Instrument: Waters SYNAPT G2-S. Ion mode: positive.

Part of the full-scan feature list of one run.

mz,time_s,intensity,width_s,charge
1039.346,355,1.0e5,6,-
1098.018,355,1.0e5,5,-
1036.965,355,9.6e4,8,-
1170.706,355,9.5e4,5,-
984.959,355,9.5e4,5,1
984.594,355,8.8e4,5,-
982.388,355,8.1e4,8,-
1100.896,355,8.0e4,5,-
1168.956,355,7.0e4,5,2
1036.400,355,7.0e4,6,1
1168.516,355,6.8e4,5,1
1100.837,355,6.7e4,7,-
1168.326,355,6.7e4,9,1
985.120,355,6.2e4,5,1
1045.798,355,6.1e4,6,-
982.493,355,6.1e4,8,-
985.276,355,5.9e4,6,-
1169.766,355,5.8e4,6,1
984.234,355,5.7e4,5,1
1038.740,355,5.5e4,5,2
1099.545,355,5.4e4,6,-
1100.961,355,5.4e4,6,1
1167.641,355,5.0e4,7,-
1168.893,355,4.7e4,5,2
1168.827,355,4.7e4,5,2
1098.428,355,4.6e4,9,-
1099.136,355,4.6e4,4,1
1037.240,355,4.4e4,5,2
1040.958,355,4.3e4,5,-
1038.688,355,4.2e4,7,2
1047.634,355,4.2e4,6,-
981.958,355,4.1e4,6,-
1099.384,355,4.1e4,7,3
1038.465,355,4.0e4,7,2
1166.707,355,4.0e4,5,-
982.644,355,4.0e4,5,-
1100.016,355,3.9e4,8,1
1111.078,355,3.9e4,7,-
1036.460,355,3.7e4,8,-
1098.248,355,3.5e4,5,-
1107.372,355,3.4e4,4,1
1177.589,355,3.3e4,6,1
1038.796,355,3.3e4,6,1
985.177,355,3.2e4,6,1
936.566,355,3.1e4,7,-
1096.890,355,3.1e4,6,-
1109.438,355,2.9e4,5,-
1105.553,355,2.8e4,8,-
1047.574,355,2.7e4,7,-
1038.903,355,2.6e4,8,3
1168.583,355,2.6e4,10,2
1038.623,355,2.5e4,6,3
1166.770,355,2.5e4,8,-
1177.328,355,2.4e4,5,1
1176.460,355,2.4e4,6,1
1176.520,355,2.4e4,5,-
1108.257,355,2.3e4,7,1
1112.019,355,2.3e4,5,-
1098.358,355,2.2e4,6,-
984.539,355,2.2e4,7,-
1165.141,355,2.2e4,8,-
1099.608,355,2.1e4,9,-
1107.253,355,2.0e4,6,-
1167.451,355,2.0e4,5,-
1040.684,357,5.4e4,8,-
1170.831,357,2.8e4,8,-
936.614,357,2.4e4,8,-
935.615,357,2.2e4,8,-
936.666,357,2.2e4,8,-
935.564,357,2.0e4,8,-
1102.077,357,1.8e4,8,-
1040.905,357,1.7e4,9,3
936.717,357,1.6e4,7,-
936.768,357,1.5e4,7,-
892.065,357,1.0e4,8,-
1038.576,357,8.4e3,9,-
1181.158,363,3.1e4,9,-
1172.208,363,1.6e4,6,-
985.911,364,4.9e4,5,-
1039.175,364,3.6e4,5,-
1045.858,364,2.4e4,9,-
1097.785,365,8.3e4,8,-
1039.902,365,5.0e4,6,-
1097.948,365,4.6e4,8,-
1112.369,365,4.2e4,8,-
1166.015,365,3.1e4,7,2
1112.141,365,3.0e4,6,-
1100.198,365,1.9e4,9,-
1038.960,365,1.9e4,9,-
1181.081,365,1.3e4,9,-
1040.972,365,1.3e4,6,-
1169.191,366,6.4e4,5,-
1181.803,366,5.5e4,8,-
1181.881,366,4.0e4,6,-
1112.196,366,2.9e4,8,-
1101.068,366,2.3e4,8,-
1181.448,366,1.7e4,8,2
1112.257,367,4.2e4,8,-
1050.687,367,3.2e4,7,-
1038.594,367,2.9e4,6,-
